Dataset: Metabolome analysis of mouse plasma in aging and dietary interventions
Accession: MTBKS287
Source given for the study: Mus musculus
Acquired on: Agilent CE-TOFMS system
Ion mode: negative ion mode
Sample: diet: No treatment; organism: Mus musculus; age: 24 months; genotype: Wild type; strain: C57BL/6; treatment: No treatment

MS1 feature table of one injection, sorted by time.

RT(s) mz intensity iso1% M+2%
465 61.683 1.7e3 - -
465 73.030 1.5e3 - -
465 60.130 9.7e3 - -
465 121.818 1.5e3 - -
466 60.890 2.8e3 - -
467 60.167 7.3e3 - -
467 58.741 4.2e3 - -
467 121.766 1.6e3 - -
467 61.715 1.6e3 - -
467 92.409 2.1e3 - -
468 74.943 1.5e3 - -
469 118.515 2.1e3 - -
469 121.426 2.1e3 - -
469 61.546 1.8e3 - -
469 61.875 1.5e3 - -
470 61.564 1.6e3 - -
471 92.314 2.6e3 - -
471 60.365 5.1e3 - -
471 58.937 4.8e3 - -
471 120.997 2.5e3 - -
471 62.027 2.3e3 - -
471 61.382 1.9e3 - -
471 121.657 1.7e3 - -
471 73.029 1.5e3 - -
472 120.174 8.2e3 - -
472 120.332 5.6e3 - -
472 118.737 1.9e3 - -
472 121.933 1.5e3 - -
473 119.931 7.5e3 - -
473 77.023 1.6e3 - -
473 91.040 1.5e3 - -
473 118.111 2.0e3 - -
474 60.451 4.6e3 - -
475 61.991 4.9e3 - -
475 120.901 2.8e3 - -
476 61.254 2.4e3 - -
477 61.314 2.1e3 - -
477 118.958 1.9e3 - -
477 60.203 6.8e3 - -
477 92.214 3.3e3 - -
477 60.918 2.8e3 - -
477 118.502 2.2e3 - -
478 121.227 2.6e3 - -
478 61.592 1.7e3 - -
479 118.262 2.3e3 - -
479 120.946 2.5e3 - -
480 60.117 9.4e3 - -
480 92.426 2.0e3 - -
481 655.986 1.6e3 - -
481 60.185 7.1e3 - -
482 120.448 4.4e3 - -
482 120.569 4.1e3 - -
482 118.427 2.1e3 - -
483 60.293 5.8e3 - -
484 61.995 4.7e3 - -
484 92.191 3.6e3 - -
484 120.722 3.2e3 - -
484 60.754 3.2e3 - -
484 118.060 1.9e3 - -
484 92.560 1.4e3 - -
485 58.946 4.9e3 - -
485 60.691 3.3e3 - -
485 120.275 5.9e3 - -
485 121.266 2.2e3 - -
485 75.980 2.1e3 - -
485 61.404 1.9e3 - -
485 61.455 1.8e3 - -
485 106.022 1.5e3 - -
486 77.997 2.8e3 - -
486 118.338 2.1e3 - -
486 118.085 1.9e3 - -
486 118.578 1.8e3 - -
487 60.963 2.6e3 - -
487 59.950 7.7e3 - -
487 119.975 6.8e3 - -
487 121.407 2.1e3 - -
487 118.489 1.9e3 - -
488 60.555 3.9e3 - -
488 62.024 2.5e3 - -
489 121.144 2.8e3 - -
489 118.794 1.7e3 - -
489 152.065 1.6e3 - -
490 61.282 2.2e3 - -
490 152.060 1.5e3 - -
491 120.332 5.2e3 - -
491 60.532 4.0e3 - -
491 60.882 2.7e3 - -
491 118.154 2.1e3 - -
491 134.048 1.8e3 - -
491 121.843 1.6e3 - -
491 119.880 7.9e3 - -
493 60.437 4.6e3 - -
493 61.995 4.6e3 - -
495 77.993 3.0e3 - -
495 118.123 2.0e3 - -
495 92.493 1.8e3 - -
495 61.537 1.9e3 - -
497 120.984 2.5e3 - -
497 60.220 6.7e3 - -
497 120.537 3.9e3 - -
497 61.231 2.2e3 - -
498 60.094 1.0e4 - -
498 59.955 7.7e3 - -
498 60.537 4.1e3 - -
498 118.173 2.1e3 - -
499 121.170 2.6e3 - -
499 118.667 1.9e3 - -
499 61.354 2.1e3 - -
499 77.023 1.4e3 - -
500 60.275 5.9e3 - -
500 58.981 4.4e3 - -
500 60.673 3.5e3 - -
500 60.891 2.8e3 - -
500 118.401 2.1e3 - -
501 128.999 2.0e3 - -
501 121.497 1.9e3 - -
501 73.031 1.7e3 - -
501 60.185 7.1e3 - -
501 61.118 2.6e3 - -
501 61.820 1.6e3 - -
502 118.971 1.8e3 - -
502 121.843 1.5e3 - -
502 92.549 1.4e3 - -
503 120.173 7.9e3 - -
503 120.275 5.7e3 - -
504 120.767 3.0e3 - -
505 61.957 1.4e3 - -
505 60.230 6.3e3 - -
505 58.892 4.4e3 - -
505 120.614 3.7e3 - -
507 62.029 2.5e3 - -
507 60.311 5.5e3 - -
507 121.413 1.9e3 - -
507 121.561 1.7e3 - -
507 121.676 1.6e3 - -
508 60.736 3.2e3 - -
508 121.253 2.3e3 - -
508 118.363 2.0e3 - -
509 120.486 4.2e3 - -
509 120.844 3.0e3 - -
509 118.060 2.0e3 - -
509 120.174 7.7e3 - -
509 92.314 2.5e3 - -
509 92.504 1.6e3 - -
510 61.995 4.6e3 - -
510 60.474 4.5e3 - -
510 58.630 3.7e3 - -
511 60.333 5.4e3 - -
511 58.799 4.3e3 - -
511 92.191 3.4e3 - -
511 60.791 2.9e3 - -
511 61.327 2.0e3 - -
512 61.090 3.2e3 - -
513 61.382 2.1e3 - -
514 60.167 7.3e3 - -
514 120.518 4.0e3 - -
515 77.996 2.6e3 - -
515 92.376 2.3e3 - -
515 129.000 1.9e3 - -
515 92.549 1.5e3 - -
515 120.703 3.4e3 - -
515 121.304 2.2e3 - -
516 119.930 7.5e3 - -
516 62.025 2.3e3 - -
516 118.351 2.0e3 - -
517 119.976 6.7e3 - -
517 120.174 7.8e3 - -
517 61.172 2.4e3 - -
517 121.811 1.4e3 - -
518 58.879 4.4e3 - -
518 58.843 4.3e3 - -
519 60.836 2.9e3 - -
519 118.965 1.8e3 - -
519 61.793 1.5e3 - -
519 61.191 2.4e3 - -
520 120.908 2.6e3 - -
520 118.414 2.0e3 - -
520 124.036 1.7e3 - -
521 61.455 2.0e3 - -
521 122.087 1.5e3 - -
521 120.562 3.9e3 - -
521 118.882 1.8e3 - -
522 60.415 4.8e3 - -
523 80.976 2.7e3 - -
523 118.718 1.8e3 - -
523 61.733 1.6e3 - -
523 60.356 5.1e3 - -
523 92.191 3.7e3 - -
523 60.727 3.2e3 - -
523 61.113 2.6e3 - -
524 120.844 2.8e3 - -
524 61.870 1.4e3 - -
525 60.587 3.7e3 - -
525 120.882 2.7e3 - -
525 61.601 1.6e3 - -
525 61.843 1.5e3 - -
525 61.136 2.6e3 - -
526 58.938 4.8e3 - -
526 60.655 3.5e3 - -
527 58.634 3.9e3 - -
